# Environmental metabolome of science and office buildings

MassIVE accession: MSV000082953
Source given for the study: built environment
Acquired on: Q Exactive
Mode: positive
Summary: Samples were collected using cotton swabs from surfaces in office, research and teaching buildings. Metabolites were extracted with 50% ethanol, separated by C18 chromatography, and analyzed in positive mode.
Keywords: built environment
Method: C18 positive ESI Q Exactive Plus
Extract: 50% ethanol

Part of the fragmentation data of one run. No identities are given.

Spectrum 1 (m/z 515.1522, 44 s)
59.0170 ... 15
78.0699 ... 16
140.0674 ... 28
315.0850 ... 16
316.1538 ... 16
317.0825 ... 83
335.0870 ... 28
352.0919 ... 20
353.0991 ... 436
354.1027 ... 37
515.1539 ... 1000

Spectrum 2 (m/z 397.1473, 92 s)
104.1067 ... 14
131.0684 ... 10
139.0384 ... 11
140.0679 ... 22
167.0701 ... 220
184.0729 ... 11
185.0407 ... 21
216.8013 ... 9
219.8381 ... 11
234.0856 ... 101
235.0933 ... 131
270.1375 ... 12
367.1297 ... 12
379.0750 ... 11
379.1732 ... 16
393.4617 ... 10
397.1436 ... 1000

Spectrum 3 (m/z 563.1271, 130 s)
98.9755 ... 72
112.9912 ... 21
116.9864 ... 22
140.0678 ... 77
143.0015 ... 75
158.9964 ... 228
161.0120 ... 85
170.9965 ... 46
177.0071 ... 209
185.0121 ... 135
189.0071 ... 100
201.0062 ... 102
203.0222 ... 96
207.0161 ... 26
219.0170 ... 290
237.0281 ... 175
259.0487 ... 91
268.0254 ... 21
280.0248 ... 27
283.0480 ... 100
295.0489 ... 106
298.0350 ... 25
301.0591 ... 79
309.0638 ... 27
313.0580 ... 165
351.0587 ... 79
385.0789 ... 102
403.0912 ... 249
427.0921 ... 162
445.1039 ... 29
517.1224 ... 1000
518.1301 ... 35
535.1343 ... 157
563.1198 ... 168

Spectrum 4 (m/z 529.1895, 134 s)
140.0685 ... 23
205.0477 ... 19
215.0543 ... 7
234.0867 ... 27
235.0945 ... 25
317.0836 ... 156
318.0894 ... 8
318.8662 ... 5
367.0779 ... 187
368.0837 ... 22
397.1497 ... 21
529.1920 ... 1000

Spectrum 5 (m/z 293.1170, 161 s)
71.0492 ... 23
71.0855 ... 29
85.0284 ... 38
95.0491 ... 67
95.0850 ... 26
99.0439 ... 36
99.0806 ... 27
107.0855 ... 28
109.0648 ... 28
139.0390 ... 25
201.0553 ... 29
209.0959 ... 40
211.0753 ... 281
223.0753 ... 65
229.0506 ... 37
229.1010 ... 46
233.0961 ... 94
235.0764 ... 36
235.0943 ... 46
236.0817 ... 30
237.0915 ... 43
247.0750 ... 24
247.1119 ... 130
249.0908 ... 83
250.0984 ... 83
251.1064 ... 486
252.1080 ... 51
257.0957 ... 256
258.0996 ... 33
260.0823 ... 42
261.0764 ... 25
263.1069 ... 30
265.0862 ... 26
265.1225 ... 154
275.1059 ... 1000
276.1089 ... 111

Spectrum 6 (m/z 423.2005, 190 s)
99.0439 ... 21
107.0491 ... 48
123.0439 ... 27
125.0596 ... 20
131.0491 ... 40
133.0648 ... 25
137.0595 ... 32
137.0959 ... 51
139.0388 ... 24
140.0682 ... 31
151.0386 ... 21
151.0752 ... 32
161.0594 ... 57
161.0959 ... 115
163.0751 ... 120
165.0908 ... 150
166.0941 ... 28
167.0701 ... 695
168.0736 ... 41
175.0748 ... 22
179.0700 ... 36
181.0857 ... 47
187.0750 ... 23
189.0908 ... 44
193.0858 ... 146
207.1013 ... 136
208.1043 ... 23
225.1114 ... 41
233.1167 ... 25
237.1115 ... 19
258.0827 ... 45
290.1607 ... 37
355.1539 ... 34
365.1554 ... 31
405.1871 ... 105
423.1971 ... 1000

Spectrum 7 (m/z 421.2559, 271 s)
59.0494 ... 12
71.0491 ... 12
81.0698 ... 12
83.0490 ... 11
83.0856 ... 13
93.0698 ... 15
95.0491 ... 13
97.0647 ... 11
99.0439 ... 21
107.0852 ... 18
109.0648 ... 19
111.0804 ... 14
121.0647 ... 12
121.1006 ... 14
123.0416 ... 27
123.0801 ... 15
125.0960 ... 31
127.0751 ... 13
135.0804 ... 11
137.0594 ... 18
137.0961 ... 11
149.0958 ... 12
153.0910 ... 12
163.1112 ... 12
165.0914 ... 12
167.0702 ... 23
177.0892 ... 14
181.0495 ... 13
207.1001 ... 14
279.1559 ... 11
305.1364 ... 29
321.1684 ... 11
363.2139 ... 14
403.2088 ... 22
403.2545 ... 28
421.2619 ... 1000

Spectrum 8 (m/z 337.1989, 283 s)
71.0491 ... 17
81.0700 ... 18
85.0645 ... 16
93.0698 ... 25
95.0491 ... 16
95.0855 ... 25
99.0439 ... 25
99.0803 ... 19
105.0698 ... 13
107.0854 ... 23
109.0648 ... 23
109.1010 ... 15
111.0801 ... 14
119.0855 ... 17
121.1011 ... 19
123.0805 ... 20
125.0959 ... 21
127.0753 ... 12
133.1013 ... 21
135.0802 ... 12
137.0958 ... 12
145.1009 ... 15
147.1164 ... 14
149.0959 ... 19
151.1113 ... 11
153.0907 ... 14
163.1114 ... 14
167.0702 ... 35
167.1064 ... 14
173.1325 ... 12
277.0851 ... 11
301.1786 ... 15
301.2148 ... 12
305.0798 ... 13
319.1882 ... 39
337.1978 ... 1000

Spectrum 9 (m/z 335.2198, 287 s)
71.0490 ... 20
81.0698 ... 31
83.0491 ... 20
85.0647 ... 30
93.0698 ... 40
95.0491 ... 20
95.0853 ... 36
99.0439 ... 36
99.0803 ... 22
105.0698 ... 26
107.0854 ... 33
109.0647 ... 26
111.0805 ... 24
119.0856 ... 18
121.0645 ... 18
121.1008 ... 18
123.0803 ... 36
125.0960 ... 42
127.0750 ... 20
133.1010 ... 27
135.0807 ... 22
145.0855 ... 19
145.1005 ... 20
147.1164 ... 23
149.0957 ... 29
151.1115 ... 30
159.1168 ... 17
167.1063 ... 17
171.1163 ... 20
189.1274 ... 18
277.1770 ... 30
299.2002 ... 22
305.1535 ... 19
317.1730 ... 28
317.2104 ... 52
335.2192 ... 1000

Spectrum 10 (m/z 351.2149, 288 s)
71.0491 ... 24
81.0697 ... 34
83.0490 ... 29
85.0648 ... 25
93.0698 ... 48
95.0490 ... 33
95.0854 ... 54
99.0441 ... 67
99.0802 ... 25
101.0594 ... 25
105.0699 ... 24
107.0853 ... 48
109.0647 ... 51
109.1012 ... 30
111.0803 ... 32
119.0853 ... 26
121.1010 ... 40
123.0802 ... 45
125.0958 ... 50
127.0754 ... 23
133.1009 ... 30
135.0802 ... 31
137.0961 ... 24
147.1168 ... 32
149.0961 ... 39
151.1115 ... 30
153.0912 ... 27
163.1111 ... 25
165.0913 ... 26
183.1013 ... 27
195.1012 ... 23
293.1728 ... 22
315.1953 ... 36
319.0970 ... 37
333.2050 ... 77
351.2141 ... 1000

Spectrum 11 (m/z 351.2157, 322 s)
71.0855 ... 125
81.0698 ... 97
85.0646 ... 73
93.0698 ... 100
95.0490 ... 51
95.0855 ... 96
99.0440 ... 118
99.0804 ... 148
101.0597 ... 47
107.0854 ... 98
109.0649 ... 108
109.1010 ... 74
111.0804 ... 79
121.1008 ... 79
123.0801 ... 68
125.0962 ... 108
133.1011 ... 53
135.0798 ... 65
137.0598 ... 71
145.1011 ... 50
147.1170 ... 52
149.0958 ... 73
151.1116 ... 72
153.0906 ... 78
155.0705 ... 63
163.1121 ... 60
165.0912 ... 51
167.1066 ... 63
181.1219 ... 75
183.1018 ... 50
189.1276 ... 52
205.1228 ... 47
315.1955 ... 80
319.0964 ... 127
333.2057 ... 162
351.2140 ... 1000

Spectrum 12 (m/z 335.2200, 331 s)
69.0700 ... 34
81.0699 ... 68
85.0647 ... 79
93.0700 ... 56
95.0489 ... 31
95.0854 ... 79
99.0441 ... 46
99.0804 ... 43
105.0698 ... 45
107.0856 ... 80
109.0648 ... 55
109.1010 ... 45
111.0803 ... 50
119.0855 ... 55
121.0647 ... 40
121.1009 ... 48
123.0802 ... 72
125.0958 ... 141
127.0751 ... 33
133.0650 ... 65
133.1013 ... 72
135.0800 ... 36
145.0647 ... 76
147.1165 ... 37
149.0960 ... 39
151.1117 ... 60
159.1165 ... 32
163.1111 ... 34
173.1319 ... 34
177.1270 ... 36
179.1062 ... 33
235.1685 ... 39
237.0908 ... 38
299.1991 ... 47
317.2098 ... 142
335.2184 ... 1000

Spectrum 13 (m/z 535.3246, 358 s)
55.0546 ... 31
67.0544 ... 38
69.9957 ... 32
81.0698 ... 49
85.0648 ... 35
93.0699 ... 46
95.0492 ... 36
95.0854 ... 53
97.1011 ... 62
99.0804 ... 32
105.0335 ... 51
107.0853 ... 58
109.0646 ... 32
109.1012 ... 55
111.0805 ... 33
123.0418 ... 35
123.0804 ... 41
125.0959 ... 96
133.1010 ... 39
135.0805 ... 33
149.0596 ... 80
149.0962 ... 43
161.0961 ... 33
163.1116 ... 37
189.1121 ... 44
193.1217 ... 46
227.1273 ... 57
273.1848 ... 33
293.1724 ... 32
319.1883 ... 44
333.2032 ... 36
335.1822 ... 33
347.2190 ... 43
435.2715 ... 35
517.3184 ... 54
535.3240 ... 1000

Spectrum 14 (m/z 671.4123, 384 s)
55.0544 ... 402
67.0543 ... 352
81.0698 ... 720
83.0854 ... 586
93.0699 ... 617
95.0855 ... 1000
97.1011 ... 648
107.0855 ... 997
109.1011 ... 860
119.0851 ... 522
121.1007 ... 537
123.0806 ... 419
123.1167 ... 511
125.0958 ... 905
133.1013 ... 511
135.0800 ... 421
137.1325 ... 364
145.1009 ... 403
149.0962 ... 497
149.1325 ... 448
151.1116 ... 542
163.1118 ... 588
167.1069 ... 393
173.1326 ... 363
187.1117 ... 394
189.1121 ... 720
227.1264 ... 625
269.1532 ... 559
313.2737 ... 433
447.2895 ... 466
465.2972 ... 700
483.3099 ... 656
509.3253 ... 739
535.3058 ... 415
635.3926 ... 552
653.4147 ... 534

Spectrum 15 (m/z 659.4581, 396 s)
55.0547 ... 360
69.0700 ... 431
71.0492 ... 316
81.0698 ... 794
83.0855 ... 588
93.0699 ... 580
95.0855 ... 868
97.1012 ... 473
105.0698 ... 429
107.0855 ... 914
109.0649 ... 314
109.1010 ... 1000
111.0804 ... 334
119.0853 ... 463
121.1010 ... 612
123.1170 ... 326
125.0961 ... 657
133.1014 ... 503
135.0798 ... 370
135.1170 ... 391
137.1323 ... 542
145.1016 ... 323
147.1166 ... 400
149.0962 ... 401
155.1426 ... 375
159.1171 ... 323
163.1115 ... 326
175.1117 ... 327
189.1123 ... 393
215.1431 ... 341
227.1250 ... 389
241.1588 ... 388
435.3235 ... 340
605.4165 ... 345
623.4323 ... 920
641.4277 ... 294

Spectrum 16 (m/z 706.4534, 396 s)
55.0544 ... 307
71.0856 ... 300
81.0698 ... 446
83.0855 ... 419
93.0698 ... 420
95.0854 ... 545
97.1011 ... 448
105.0697 ... 320
107.0854 ... 1000
109.1011 ... 641
119.0854 ... 382
121.1010 ... 519
123.1166 ... 333
125.0960 ... 681
133.1009 ... 298
139.0751 ... 384
145.1006 ... 307
147.1166 ... 374
149.0959 ... 480
149.1324 ... 301
153.0905 ... 295
155.1431 ... 368
159.1167 ... 325
163.1116 ... 340
165.1275 ... 288
185.0962 ... 308
187.1112 ... 376
189.1119 ... 572
213.1280 ... 412
227.1260 ... 573
257.1533 ... 484
419.2955 ... 295
447.2894 ... 407
465.2996 ... 822
483.3110 ... 885
653.4014 ... 311

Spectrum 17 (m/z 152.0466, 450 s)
78.9986 ... 41
88.0041 ... 323
89.0018 ... 99
97.0095 ... 96
98.0072 ... 30
100.0141 ... 63
111.0200 ... 1000
112.0177 ... 307
115.9638 ... 71
133.9744 ... 39
138.9798 ... 37

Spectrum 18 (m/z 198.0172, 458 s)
69.0698 ... 35
73.0284 ... 22
74.9374 ... 59
81.0698 ... 29
83.0854 ... 20
91.0542 ... 237
92.9480 ... 22
95.0856 ... 29
97.0648 ... 26
107.0854 ... 22
115.9640 ... 1000
125.0025 ... 21
125.0594 ... 25
133.9746 ... 565
151.0390 ... 51
156.9905 ... 611
158.1539 ... 37
179.0700 ... 28
179.1067 ... 22

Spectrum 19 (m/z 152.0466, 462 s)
78.9986 ... 34
88.0041 ... 297
89.0017 ... 87
97.0094 ... 75
100.0140 ... 58
111.0200 ... 1000
112.0176 ... 306
115.9637 ... 63
133.9743 ... 34
138.9797 ... 38

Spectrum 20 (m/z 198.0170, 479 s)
74.9375 ... 64
81.0699 ... 27
91.0542 ... 230
92.9480 ... 21
95.0854 ... 36
115.9640 ... 1000
125.0597 ... 21
133.9745 ... 612
151.0387 ... 38
156.9905 ... 666
158.1534 ... 36
179.0705 ... 23

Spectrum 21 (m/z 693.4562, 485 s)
55.0546 ... 63
57.0701 ... 50
67.0543 ... 105
69.0698 ... 65
71.0856 ... 40
79.0542 ... 54
81.0698 ... 101
83.0853 ... 93
85.0648 ... 36
93.0699 ... 83
95.0853 ... 125
97.1011 ... 169
107.0855 ... 111
109.1012 ... 116
111.0807 ... 39
119.0855 ... 51
121.1010 ... 108
123.1169 ... 40
125.0959 ... 218
133.1014 ... 48
135.1169 ... 71
137.1328 ... 40
147.1169 ... 38
149.1323 ... 47
151.1116 ... 22
153.0911 ... 54
163.1117 ... 37
189.1122 ... 174
227.1272 ... 256
245.1387 ... 22
261.2218 ... 63
397.2233 ... 60
415.2341 ... 42
505.3563 ... 116
675.4421 ... 76
693.4522 ... 1000

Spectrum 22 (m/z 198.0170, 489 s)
74.9375 ... 66
81.0696 ... 26
91.0541 ... 227
95.0854 ... 23
115.9640 ... 1000
133.9745 ... 585
151.0387 ... 46
156.9905 ... 684
158.1536 ... 33
179.0701 ... 23

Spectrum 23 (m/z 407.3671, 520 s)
57.0701 ... 135
69.0699 ... 209
81.0698 ... 365
83.0856 ... 130
93.0699 ... 105
95.0854 ... 542
97.1012 ... 96
105.0697 ... 158
107.0854 ... 223
109.1011 ... 461
119.0856 ... 188
121.1011 ... 298
123.1168 ... 209
133.1009 ... 158
135.1168 ... 166
137.1324 ... 138
145.1008 ... 148
147.1168 ... 240
149.1328 ... 162
159.1167 ... 162
161.1322 ... 214
163.1481 ... 199
173.1322 ... 190
175.1478 ... 221
177.1634 ... 211
187.1476 ... 200
189.1633 ... 320
191.1792 ... 104
201.1634 ... 185
203.1791 ... 273
215.1797 ... 119
217.1943 ... 147
229.1951 ... 155
255.2102 ... 103
283.2411 ... 100
407.3699 ... 1000

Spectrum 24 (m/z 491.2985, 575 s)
57.0701 ... 49
62.0885 ... 25
89.0596 ... 40
153.0913 ... 32
235.1290 ... 32
251.1006 ... 24
266.1719 ... 44
329.3203 ... 25
491.2996 ... 1000

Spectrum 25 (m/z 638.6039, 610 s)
57.0701 ... 115
59.0493 ... 32
69.0700 ... 24
71.0856 ... 42
83.0858 ... 27
85.1010 ... 29
95.0853 ... 30
283.2627 ... 882
284.2650 ... 49
311.2592 ... 39
311.2938 ... 1000
312.2968 ... 59
620.6271 ... 29
638.6109 ... 437

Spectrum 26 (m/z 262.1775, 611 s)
56.0495 ... 39
58.0653 ... 69
81.0699 ... 41
97.0760 ... 60
98.0712 ... 67
107.0861 ... 39
109.0752 ... 42
110.0711 ... 66
111.0917 ... 50
112.0866 ... 86
122.0714 ... 42
124.0864 ... 64
136.0869 ... 82
138.1024 ... 36
148.0857 ... 36
150.1017 ... 47
151.0974 ... 47
177.1141 ... 45
193.1442 ... 33
219.1375 ... 50
221.1874 ... 33
224.8794 ... 38
244.0919 ... 42
245.1519 ... 36
262.1791 ... 1000

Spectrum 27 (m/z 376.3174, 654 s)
53.9973 ... 35
57.0701 ... 48
60.9035 ... 42
151.0963 ... 45
158.1586 ... 41
336.1200 ... 62
376.3175 ... 1000

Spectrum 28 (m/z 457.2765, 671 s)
59.0606 ... 26
121.9631 ... 15
358.2867 ... 14
431.1183 ... 17
457.2769 ... 1000

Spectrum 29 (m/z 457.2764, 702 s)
283.1414 ... 15
295.1396 ... 16
457.2769 ... 1000

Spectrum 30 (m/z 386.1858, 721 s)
87.0439 ... 39
358.1909 ... 1000
359.1938 ... 174
386.1838 ... 110

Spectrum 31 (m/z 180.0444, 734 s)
56.9425 ... 21
56.9650 ... 916
57.9350 ... 29
70.9418 ... 29
72.9371 ... 63
84.9596 ... 24
97.9913 ... 493
98.9611 ... 63
111.9683 ... 163
113.9636 ... 311
116.0018 ... 266
116.9718 ... 1000
129.9789 ... 82
131.9741 ... 154
134.0123 ... 30
139.0178 ... 95
139.9645 ... 48
139.9878 ... 769
140.0681 ... 23
147.0438 ... 34
148.9616 ... 47
152.9949 ... 40
154.9901 ... 78
155.9747 ... 27
156.9749 ... 23
157.9737 ... 65
171.9776 ... 35
